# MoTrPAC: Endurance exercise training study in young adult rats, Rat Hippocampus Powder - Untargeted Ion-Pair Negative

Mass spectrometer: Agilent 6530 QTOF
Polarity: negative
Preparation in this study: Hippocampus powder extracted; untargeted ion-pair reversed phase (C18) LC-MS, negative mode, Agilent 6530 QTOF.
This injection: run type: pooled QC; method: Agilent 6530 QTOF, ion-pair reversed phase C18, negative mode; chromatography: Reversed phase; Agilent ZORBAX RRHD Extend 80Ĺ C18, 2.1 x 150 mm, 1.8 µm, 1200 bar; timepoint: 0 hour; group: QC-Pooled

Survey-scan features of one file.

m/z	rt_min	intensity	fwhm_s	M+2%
982.994	4.49	8.0e3	5	-
1079.941	4.50	7.5e3	7	15
158.939	4.62	5.9e3	49	-
116.929	4.65	6.2e3	38	-
547.121	4.97	2.0e4	13	5
605.036	4.97	5.5e3	15	13
428.027	4.97	4.9e3	16	-
487.100	4.98	1.4e4	16	5
445.053	5.30	1.9e4	11	6
547.083	5.50	5.5e4	6	5
273.038	5.50	4.0e4	7	3
843.110	5.50	1.2e4	5	12
569.065	5.50	8.8e3	6	-
599.995	5.50	6.3e3	6	-
158.939	5.55	4.3e3	7	-
380.030	5.63	4.7e3	10	-
326.111	5.65	9.8e3	7	-
493.018	5.65	6.1e3	9	-
440.106	5.67	5.2e4	9	4
533.186	5.67	2.1e4	7	6
134.047	5.67	2.0e4	8	-
586.098	5.67	1.2e4	7	-
173.009	5.67	1.1e4	9	-
266.090	5.67	8.1e3	8	-
135.031	5.67	8.1e3	8	-
1087.325	5.67	5.9e3	7	22
511.028	5.70	7.5e3	11	10
587.103	5.70	7.5e3	8	22
500.126	5.82	4.1e4	4	5
191.020	5.82	2.8e4	6	3
308.099	5.82	2.7e4	5	-
209.031	5.82	1.8e4	6	-
518.136	5.82	1.4e4	4	-
617.205	5.82	1.2e4	4	-
147.030	5.82	1.1e4	7	-
87.009	5.82	8.7e3	6	-
129.020	5.82	8.0e3	6	-
401.057	5.82	7.4e3	7	-
419.068	5.82	5.0e3	5	-
383.047	5.82	4.4e3	7	-
554.149	5.83	1.3e4	4	-
245.043	5.83	1.0e4	5	-
625.140	5.83	9.2e3	3	-
316.035	5.83	7.1e3	3	-
296.008	5.85	9.6e3	4	-
607.130	5.85	9.6e3	4	-
298.024	5.87	2.6e4	5	-
406.076	5.87	9.9e3	4	-
639.765	5.87	9.3e3	4	-
242.035	5.87	9.2e3	5	-
582.069	5.87	6.7e3	4	-
541.789	5.87	5.2e3	3	-
396.001	5.87	4.9e3	5	-
194.947	5.90	5.6e4	6	-
96.970	5.90	3.4e4	6	-
292.923	5.90	3.0e4	7	-
176.936	5.90	2.2e4	6	-
390.900	5.90	1.9e4	6	-
78.960	5.90	1.3e4	6	-
488.878	5.90	1.2e4	6	-
586.855	5.90	6.3e3	5	-
560.141	5.92	4.5e3	9	-
722.989	5.95	6.4e3	7	-
412.882	5.95	5.7e3	13	-
624.801	6.00	6.9e3	14	-
526.825	6.02	7.0e3	14	-
744.760	6.05	6.0e3	12	-
630.818	6.05	5.0e3	12	-
134.895	6.08	3.3e4	18	-
532.841	6.08	4.3e3	13	-
136.892	6.10	1.2e4	18	-
135.895	6.10	5.8e3	17	-
957.970	6.17	5.0e3	24	-
955.972	6.25	1.2e4	24	-
259.023	6.28	4.7e3	9	-
519.052	6.31	1.8e4	7	7
801.063	6.31	5.6e3	7	-
639.012	6.35	6.5e3	9	13
1010.027	6.45	1.1e4	16	-
89.025	6.60	4.4e3	11	-
270.932	6.66	6.2e3	16	-
462.979	6.70	5.8e3	8	-
431.036	6.70	5.5e3	7	-
709.029	6.71	9.4e3	6	11
731.011	6.71	8.7e3	7	9
558.999	6.71	5.8e3	8	-
625.031	6.71	4.7e3	6	-
472.063	6.71	4.7e3	6	-
828.988	6.71	4.6e3	7	-
515.033	6.71	4.4e3	5	-
343.020	6.73	3.9e4	6	3
537.016	6.73	2.8e4	6	6
171.007	6.73	1.8e4	9	-
903.024	6.73	8.3e3	6	12
925.007	6.73	4.5e3	7	-
634.992	6.73	4.5e3	7	-
365.002	6.75	1.0e4	8	-
654.116	6.76	4.4e3	8	26
482.102	6.78	1.4e4	8	10
478.090	6.86	1.3e4	6	9
500.072	6.86	5.4e3	6	13
306.077	6.88	1.6e4	8	7
166.018	6.90	1.2e4	7	-
1031.988	6.95	5.4e3	11	16
356.953	6.95	4.8e3	12	-
288.121	6.95	4.4e3	8	-
484.911	6.96	6.4e3	8	-
244.960	6.96	6.4e3	10	-
596.902	6.96	5.4e3	8	-
378.934	6.98	4.8e3	10	-
490.927	6.98	4.6e3	12	-
796.077	7.15	1.8e4	8	11
774.095	7.16	9.6e4	7	9
834.116	7.16	7.2e3	8	10
906.136	7.16	5.1e3	8	-
760.078	7.18	4.0e4	9	11
745.107	7.18	6.9e3	10	-
782.061	7.18	5.3e3	13	-
1005.652	7.18	4.4e3	8	-
662.102	7.20	3.5e5	9	6
540.054	7.20	2.0e5	9	4
993.658	7.20	4.8e4	7	-
762.029	7.20	1.0e4	9	13
1004.648	7.21	1.2e4	7	-
744.105	7.23	2.4e4	10	-
684.084	7.23	1.9e4	10	10
196.028	7.23	6.1e3	7	-
644.039	7.23	5.7e3	9	-
562.036	7.25	7.4e3	10	-
720.055	7.25	4.6e3	7	-
725.097	7.28	1.1e4	9	-
747.080	7.28	6.5e3	8	-
985.154	7.30	3.7e4	7	11
922.131	7.30	1.8e4	7	13
1007.135	7.30	1.4e4	7	16
944.113	7.31	7.3e3	7	11
582.075	7.33	9.3e3	6	13
645.097	7.33	5.9e3	8	-
519.053	7.33	5.3e3	7	-
322.045	7.33	4.5e3	10	-
146.966	7.40	8.3e3	13	-
459.032	7.50	5.8e3	7	-
601.107	7.50	5.6e3	7	13
481.011	7.50	5.0e3	9	-
229.012	7.51	4.8e3	11	-
550.111	7.53	6.1e3	6	-
130.945	7.61	4.5e3	29	-
651.036	7.70	5.1e3	6	41
629.051	7.70	4.6e3	7	-
489.040	7.70	4.5e3	21	-
325.015	7.71	1.0e4	7	13
585.044	7.73	7.6e3	8	-
607.026	7.73	5.5e3	7	-
519.052	7.75	1.2e4	7	10
259.022	7.75	5.1e3	10	-
583.059	7.86	2.1e4	8	-
323.029	7.86	1.5e4	8	-
449.058	7.86	7.4e3	6	-
647.065	7.88	1.6e5	6	7
993.082	7.88	1.6e4	6	-
1015.064	7.88	1.2e4	6	-
929.076	7.88	6.7e3	7	17
345.011	7.88	6.1e3	7	-
951.058	7.88	5.5e3	8	19
422.955	7.88	5.1e3	7	-
605.040	7.88	4.9e3	8	-
420.999	7.88	4.6e3	8	-
669.047	7.89	2.3e4	6	-
971.100	7.89	2.0e4	6	14
408.007	7.89	8.2e3	7	-
754.024	7.89	5.0e3	7	17
146.966	7.91	1.1e4	13	-
1034.060	7.98	6.8e3	4	13
323.006	7.98	6.5e3	5	-
671.029	7.99	3.6e4	5	8
686.039	7.99	3.5e4	5	-
1049.070	7.99	5.4e3	5	26
717.018	7.99	4.6e3	6	-
695.039	8.01	5.0e4	6	6
1058.071	8.01	2.5e4	5	12
979.948	8.01	2.0e4	6	6
347.016	8.01	1.6e4	6	-
1117.041	8.01	1.5e4	6	-
1080.051	8.01	1.5e4	6	16
1102.032	8.01	7.9e3	6	20
607.028	8.01	4.4e3	6	-
710.049	8.03	1.7e5	5	7
725.059	8.03	1.4e5	5	7
1073.081	8.03	5.7e4	5	13
1095.061	8.03	3.1e4	6	14
362.026	8.03	2.5e4	5	-
732.029	8.03	1.5e4	6	7
748.039	8.03	8.0e3	6	-
1080.584	8.03	5.6e3	4	-
622.037	8.03	4.5e3	6	-
1110.071	8.04	2.3e4	5	15
1133.127	8.09	6.6e3	4	-
146.966	8.14	1.1e4	21	-
554.204	8.24	6.1e3	7	12
61.989	8.34	5.7e3	13	-
980.016	8.43	1.6e5	4	4
982.991	8.43	9.5e4	5	3
955.973	8.43	1.1e4	4	-
1040.040	8.43	6.8e3	3	-
1051.945	8.43	4.6e3	6	-
717.106	8.49	6.6e3	12	-
1077.181	8.49	5.1e3	11	-
1079.140	8.49	4.9e3	12	-
1064.168	8.51	1.6e4	11	-
1062.667	8.51	8.0e3	10	-
707.136	8.51	7.0e3	9	-
709.131	8.51	6.9e3	8	-
791.088	8.51	6.4e3	12	-
348.061	8.51	5.7e3	9	-
708.138	8.53	3.9e4	8	-
565.167	8.53	3.1e4	8	6
1055.201	8.53	2.7e4	8	11
445.981	8.53	2.0e4	10	8
1054.198	8.53	4.8e3	8	-
693.120	8.54	1.9e6	8	6
1040.184	8.54	8.0e5	8	12
59.959	8.54	7.1e3	7	-
346.056	8.56	2.1e5	9	-
428.059	8.56	2.2e4	13	3
587.149	8.56	4.7e3	9	-
1062.164	8.58	1.5e5	11	-
715.101	8.58	8.3e4	12	-
558.065	8.58	1.0e4	11	-
409.052	8.58	1.0e4	11	-
1078.138	8.58	9.5e3	13	-
737.083	8.58	7.1e3	14	-
1073.155	8.58	5.5e3	11	-
444.029	8.58	5.5e3	12	-
888.633	8.58	4.5e3	6	-
1070.154	8.58	4.4e3	9	-
1084.145	8.61	3.6e4	12	15
431.033	8.61	1.6e4	14	-
800.079	8.61	9.7e3	10	8
813.073	8.61	4.5e3	14	-
546.064	8.63	1.6e4	6	-
510.062	8.63	6.4e3	15	-
450.041	8.63	4.7e3	16	-
1169.122	8.64	5.0e3	8	19
146.966	8.76	9.1e3	20	-
61.989	8.81	4.6e3	24	-
655.109	8.98	1.6e4	4	15
980.189	8.98	8.8e3	3	20
633.127	8.99	7.4e4	12	13
958.208	8.99	1.4e4	12	-
940.198	8.99	6.1e3	4	30
649.095	8.99	5.6e3	4	-
711.070	9.01	6.6e3	12	29
611.146	9.04	1.3e6	9	14
597.172	9.04	1.1e4	10	10
652.172	9.04	4.7e3	9	19
773.198	9.09	1.1e4	7	17
779.218	9.09	6.0e3	7	20
554.124	9.11	8.0e3	7	20
655.109	9.13	8.2e3	7	-
1038.023	9.18	4.4e3	7	-
822.180	9.21	1.6e4	7	-
536.068	9.21	7.4e3	7	-
844.162	9.21	6.7e3	8	-
1055.197	9.23	5.3e3	6	-
1033.216	9.23	4.5e3	6	88
632.100	9.24	4.9e3	5	-
865.117	9.24	4.4e3	4	-
846.159	9.28	1.0e4	4	12
824.176	9.28	6.9e3	5	-
1057.195	9.28	5.9e3	5	23
613.140	9.29	1.4e5	6	6
698.118	9.29	9.3e3	5	9
635.123	9.29	6.7e3	6	-
815.106	9.29	6.3e3	4	-
837.088	9.31	7.6e3	4	20
689.048	9.31	4.4e3	5	-
604.070	9.32	1.1e5	6	-
587.030	9.32	1.9e4	9	7
1192.106	9.32	1.0e4	6	-
626.052	9.32	8.4e3	5	-
599.194	9.32	5.1e3	6	-
565.048	9.34	2.3e5	9	6
1170.124	9.34	1.8e4	5	-
1153.084	9.34	9.8e3	6	16
1179.194	9.34	5.9e3	4	-
1131.102	9.36	2.4e4	5	14
1172.129	9.37	5.2e4	6	13
1194.111	9.37	1.5e4	7	15
784.059	9.37	5.7e3	8	19
606.075	9.39	5.3e5	7	5
762.078	9.39	1.4e4	7	9
801.100	9.39	6.2e3	6	-
705.999	9.39	4.6e3	5	-
643.117	9.41	8.9e3	10	16
803.104	9.42	2.8e4	8	9
628.056	9.42	1.9e4	10	8
825.086	9.42	1.1e4	8	10
535.037	9.42	4.9e3	8	-
730.092	9.44	4.4e3	7	19
782.143	9.46	5.5e3	11	17
562.084	9.51	7.8e3	12	-
645.096	9.51	5.9e3	8	-
371.071	9.52	7.0e4	9	3
568.100	9.52	3.3e4	6	7
785.105	9.52	9.5e3	5	-
393.053	9.52	7.0e3	7	-
588.075	9.54	2.8e4	8	-
590.083	9.54	1.4e4	6	-
787.112	9.54	1.3e4	5	9
765.129	9.54	1.0e4	5	11
686.123	9.54	7.2e3	9	11
809.094	9.54	4.7e3	6	-
1006.123	9.54	4.6e3	5	25
174.041	9.56	2.3e4	13	-
540.054	9.57	7.9e3	8	-
497.102	9.61	4.9e3	7	-
498.105	9.61	4.4e3	6	-
659.112	9.62	6.6e3	7	-
558.064	9.66	5.5e4	8	7
207.015	9.66	1.2e4	7	-
788.068	9.66	8.6e3	6	27
525.019	9.66	6.5e3	6	-
382.101	9.66	4.8e3	6	-
1023.071	9.66	4.7e3	7	-
437.018	9.66	4.6e3	6	-
135.030	9.67	8.5e3	7	-
1001.088	9.69	8.7e3	6	-
672.021	9.69	8.4e3	6	-
907.024	9.69	7.7e3	5	12
442.017	9.71	2.3e4	8	-
665.069	9.71	1.6e4	8	13
885.040	9.71	1.5e4	5	10
846.019	9.72	5.7e3	6	-
195.992	9.74	1.3e4	5	-
639.017	9.74	5.4e3	4	-
402.995	9.74	4.9e3	7	-
124.008	9.74	4.6e3	6	-
742.068	9.81	3.8e4	7	8
840.036	9.81	2.5e4	5	15
938.002	9.81	7.9e3	5	17
1009.992	9.81	6.3e3	8	-
620.020	9.81	4.9e3	6	7
959.985	9.81	4.4e3	5	18
1082.063	9.84	8.6e3	5	11
194.928	9.84	4.7e3	11	-
664.118	9.86	3.4e4	7	7
1004.113	9.86	6.9e3	6	-
798.934	9.86	5.5e3	5	-
1040.962	9.87	1.4e4	6	11
700.967	9.87	1.2e4	7	-
1018.979	9.87	6.5e3	5	-
720.011	9.87	4.8e3	5	-
885.968	9.87	4.8e3	5	-
523.990	9.89	8.2e3	6	-
766.018	9.91	2.4e5	6	7
678.985	9.91	6.6e4	7	7
338.989	9.91	5.5e4	7	2
1106.014	9.91	3.0e4	6	11
772.038	9.91	2.7e4	6	6
685.005	9.91	1.2e4	6	-
781.037	9.91	1.1e4	8	-
441.041	9.91	6.9e3	8	-
1112.033	9.91	6.8e3	6	-
345.009	9.91	6.5e3	6	-
426.022	9.92	1.5e5	7	3
1193.047	9.92	3.6e4	6	14
572.080	9.92	3.1e4	8	6
1127.996	9.92	2.4e4	7	9
788.000	9.92	2.1e4	8	8
868.070	9.92	1.1e4	7	-
708.995	9.92	7.0e3	5	-
999.109	9.92	5.5e3	8	-
1134.016	9.92	4.6e3	8	73
538.000	9.92	4.5e3	7	-
1149.981	9.92	4.4e3	7	-
853.052	9.94	1.3e5	7	8
796.029	9.94	1.6e4	7	9
448.004	9.94	5.2e3	10	-
875.034	9.96	1.6e4	9	13
693.000	9.96	1.1e4	5	-
660.975	9.96	6.5e3	5	-
1120.029	9.96	5.7e3	6	-
511.000	9.96	4.6e3	13	-
780.034	9.97	1.8e4	6	-
748.008	9.97	1.4e4	6	8
1175.038	9.97	4.5e3	6	-
640.031	10.01	7.1e3	6	-
191.020	10.06	9.2e3	8	-
604.106	10.07	9.8e3	6	-
662.157	10.07	7.2e3	7	15
605.109	10.07	7.0e3	6	21
558.064	10.09	1.0e4	14	8
540.054	10.09	8.5e3	12	-
916.213	10.11	6.3e3	6	29
436.103	10.14	8.2e3	7	12
678.985	10.21	2.3e4	5	6
700.967	10.21	1.1e4	6	-
1040.962	10.21	6.0e3	5	-
722.948	10.21	4.6e3	6	-
1018.981	10.21	4.4e3	5	-
